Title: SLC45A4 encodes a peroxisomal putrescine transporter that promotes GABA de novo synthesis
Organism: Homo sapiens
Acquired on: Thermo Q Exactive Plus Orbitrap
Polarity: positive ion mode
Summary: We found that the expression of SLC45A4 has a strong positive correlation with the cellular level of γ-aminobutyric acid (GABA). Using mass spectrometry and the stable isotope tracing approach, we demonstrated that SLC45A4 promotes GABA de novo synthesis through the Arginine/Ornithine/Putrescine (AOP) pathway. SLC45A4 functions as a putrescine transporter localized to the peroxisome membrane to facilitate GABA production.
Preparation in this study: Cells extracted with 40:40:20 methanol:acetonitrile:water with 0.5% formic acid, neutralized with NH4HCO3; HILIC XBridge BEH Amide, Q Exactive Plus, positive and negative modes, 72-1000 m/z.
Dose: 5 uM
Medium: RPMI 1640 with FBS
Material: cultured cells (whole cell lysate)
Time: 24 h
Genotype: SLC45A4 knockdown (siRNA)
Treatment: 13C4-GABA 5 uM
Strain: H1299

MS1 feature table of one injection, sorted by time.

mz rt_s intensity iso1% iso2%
200.042 148 3.8e4 - -
258.013 148 3.4e4 - -
308.063 148 7.3e4 - -
326.998 148 6.9e4 - -
111.039 148 3.8e4 - -
237.978 149 4.5e4 - -
133.086 149 3.8e4 - -
455.979 149 1.5e5 - -
315.963 149 4.1e4 - -
239.018 150 2.4e5 - -
176.996 150 5.3e4 - -
116.986 150 4.5e4 - -
297.007 150 2.0e5 - -
158.996 150 1.7e5 - -
202.056 150 1.5e5 - -
177.007 150 6.4e4 - -
159.970 150 4.7e4 - -
159.016 150 4.8e4 - -
198.055 150 3.9e4 - -
217.106 151 1.1e5 - -
480.978 151 6.4e4 - -
280.953 151 3.9e4 - -
397.991 151 7.1e4 - -
414.953 151 5.9e4 - -
282.030 151 5.2e4 - -
367.237 151 3.6e4 - -
184.061 152 3.6e4 - -
97.992 152 7.6e4 - -
258.169 152 3.4e4 - -
226.073 152 9.9e4 - -
184.056 152 7.1e4 - -
111.039 152 4.6e4 - -
320.341 152 3.6e4 - -
175.001 153 1.1e5 - -
130.123 153 3.5e4 - -
440.002 153 1.8e5 - -
227.069 153 1.5e5 - -
200.033 154 1.6e5 - -
441.004 154 5.2e4 - -
265.955 154 3.6e4 - -
265.177 155 4.4e4 - -
301.949 155 4.2e4 - -
98.060 155 3.4e4 - -
295.158 156 4.9e4 - -
348.038 156 4.2e4 - -
193.002 156 4.1e4 - -
200.042 156 3.7e4 - -
413.969 156 3.6e4 - -
343.970 156 3.8e4 - -
202.000 157 4.9e4 - -
130.123 157 3.4e4 - -
115.123 157 8.4e4 - -
182.165 157 4.2e4 - -
441.999 158 3.4e4 - -
184.181 158 4.7e4 - -
382.014 158 4.1e4 - -
324.041 159 1.4e5 - -
213.970 159 6.5e4 - -
240.002 159 1.0e5 - -
382.968 159 5.9e4 - -
300.023 159 8.5e4 - -
380.254 159 5.2e4 - -
298.986 159 4.9e4 - -
301.983 160 5.8e4 - -
457.959 160 5.7e4 - -
166.048 160 5.1e4 - -
140.126 160 4.3e4 - -
309.041 161 5.1e4 - -
265.051 161 6.5e4 - -
168.138 161 4.7e4 - -
224.979 162 9.5e4 - -
150.055 162 5.2e4 - -
198.055 162 3.5e4 - -
388.211 163 3.8e4 - -
532.160 163 3.4e4 - -
168.065 163 1.9e5 - -
280.979 163 4.4e4 - -
112.095 163 3.7e4 - -
155.106 163 3.4e4 - -
100.087 164 6.5e4 - -
311.020 164 3.5e4 - -
240.020 164 3.4e4 - -
299.970 165 1.8e5 - -
424.024 166 6.1e4 - -
189.018 167 7.4e4 - -
168.025 167 6.2e4 - -
201.002 167 4.0e4 - -
83.050 167 3.8e4 - -
94.101 167 4.0e4 - -
325.019 167 1.5e5 - -
166.048 167 4.7e4 - -
101.079 167 4.3e4 - -
214.953 167 3.8e4 - -
325.036 168 1.2e5 - -
270.279 168 3.4e4 - -
223.173 168 3.9e4 - -
98.072 169 3.7e4 - -
340.996 170 1.9e5 - -
217.106 170 1.2e5 - -
167.964 170 4.5e4 - -
241.016 170 4.1e4 - -
398.975 170 5.0e4 - -
207.081 171 5.6e4 - -
181.133 171 3.6e4 - -
268.103 172 1.9e5 - -
89.080 172 6.3e4 - -
200.041 172 4.1e4 - -
82.998 172 3.6e4 - -
300.965 172 3.8e4 - -
181.169 173 3.5e4 - -
240.144 174 4.0e4 - -
283.007 174 6.9e4 - -
202.027 174 3.5e4 - -
246.074 174 3.5e4 - -
137.046 176 5.4e4 - -
335.181 176 3.9e4 - -
197.992 179 8.0e4 - -
342.975 179 6.7e4 - -
111.039 179 4.2e4 - -
254.996 180 8.1e4 - -
197.008 180 6.7e4 - -
166.048 180 4.8e4 - -
209.052 181 7.0e4 - -
143.036 181 3.4e4 - -
283.026 181 5.7e4 - -
116.107 182 1.7e5 - -
142.035 182 2.5e5 - -
273.189 182 3.4e4 - -
142.006 183 3.6e4 - -
532.160 183 3.5e4 - -
341.991 183 6.3e4 - -
107.071 183 3.4e4 - -
355.949 185 4.7e4 - -
180.951 185 4.6e4 - -
344.329 185 3.5e4 - -
272.962 185 6.6e4 - -
300.974 185 6.0e4 - -
258.982 185 5.6e4 - -
256.985 185 1.2e5 - -
331.905 185 5.4e4 - -
316.952 185 4.9e4 - -
213.159 186 6.1e4 - -
200.042 186 3.6e4 - -
287.220 186 3.4e4 - -
238.987 186 6.9e4 - -
233.871 186 3.6e4 - -
298.995 186 2.7e5 18 36
127.073 186 4.0e4 - -
231.874 186 3.8e4 - -
197.960 187 1.5e5 - -
408.895 187 4.7e4 - -
209.153 187 3.9e4 - -
292.925 187 1.6e5 - -
173.916 187 1.3e5 - -
273.946 187 1.1e5 - -
175.913 187 8.1e4 - -
326.839 187 6.0e4 - -
410.892 187 5.7e4 - -
139.050 187 5.4e4 - -
199.957 187 4.8e4 - -
153.090 187 3.9e4 - -
320.341 187 3.6e4 - -
290.928 187 2.5e5 - -
214.942 187 2.0e5 - -
274.951 187 1.4e5 - -
216.939 187 1.3e5 - -
312.859 187 4.5e4 - -
324.842 187 4.2e4 - -
294.922 187 3.7e4 - -
291.933 188 9.4e4 - -
268.881 188 8.8e4 - -
310.862 188 8.6e4 - -
266.884 188 8.3e4 - -
200.962 188 7.4e4 - -
307.911 188 6.1e4 - -
308.865 188 5.4e4 - -
269.930 188 4.1e4 - -
192.069 188 3.6e4 - -
270.878 188 3.6e4 - -
254.900 188 3.5e4 - -
293.930 188 1.1e5 - -
276.948 188 1.0e5 - -
250.906 188 9.1e4 - -
252.903 188 8.2e4 - -
303.909 188 6.4e4 - -
289.929 188 6.1e4 - -
309.907 188 6.0e4 - -
287.932 188 5.0e4 - -
295.927 188 4.2e4 - -
291.926 188 3.9e4 - -
305.906 189 9.4e4 - -
307.902 189 5.2e4 - -
156.977 189 3.4e4 - -
197.007 189 3.4e4 - -
199.013 190 9.2e4 - -
213.981 191 7.6e4 - -
246.169 193 1.5e5 - -
714.063 193 9.7e4 - -
552.059 193 3.9e4 - -
121.148 194 5.3e4 - -
